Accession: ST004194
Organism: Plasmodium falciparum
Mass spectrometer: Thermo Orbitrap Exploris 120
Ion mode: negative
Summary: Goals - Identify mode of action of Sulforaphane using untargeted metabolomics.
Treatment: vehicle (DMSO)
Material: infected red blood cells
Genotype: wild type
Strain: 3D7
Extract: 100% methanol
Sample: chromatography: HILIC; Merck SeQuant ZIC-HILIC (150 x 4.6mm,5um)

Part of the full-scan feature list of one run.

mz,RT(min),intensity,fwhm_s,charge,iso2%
417.163,11.34,3.8e5,14,-,-
713.109,11.34,3.0e5,13,-,-
265.148,11.34,2.1e5,19,-,-
215.063,11.34,1.5e5,5,-,-
914.130,11.34,1.4e5,9,-,-
354.072,11.34,1.4e5,10,-,-
448.004,11.34,1.2e5,16,-,-
337.063,11.34,1.2e5,8,-,-
319.231,11.34,1.1e5,13,-,-
315.069,11.34,9.5e4,11,-,-
849.512,11.34,8.8e4,8,-,-
371.157,11.34,8.2e4,9,-,-
372.222,11.35,7.9e5,32,-,-
351.070,11.35,7.7e5,12,-,-
265.083,11.35,6.9e5,15,-,-
146.050,11.35,4.2e5,12,-,-
173.045,11.35,3.6e5,41,-,-
136.863,11.35,2.6e5,7,-,-
340.042,11.35,2.2e5,7,-,-
290.044,11.35,1.9e5,15,-,-
215.012,11.35,1.8e5,14,-,-
248.024,11.35,1.8e5,10,-,-
264.138,11.35,1.7e5,14,-,-
637.110,11.35,1.4e5,13,-,-
147.043,11.35,1.4e5,19,-,-
623.343,11.35,1.3e5,11,-,-
264.058,11.35,1.2e5,10,-,-
217.042,11.35,8.5e4,6,-,-
219.045,11.35,8.1e4,19,-,-
248.984,11.37,4.0e5,10,-,-
242.151,11.37,3.4e5,20,-,-
229.012,11.37,3.4e5,13,-,-
174.041,11.37,2.4e5,18,-,-
308.099,11.37,2.4e5,14,-,-
321.004,11.37,1.9e5,6,-,-
375.081,11.37,1.9e5,6,-,-
334.034,11.37,1.6e5,11,-,-
217.020,11.37,1.5e5,27,-,-
419.107,11.37,1.1e5,8,-,-
473.084,11.37,7.0e4,7,-,-
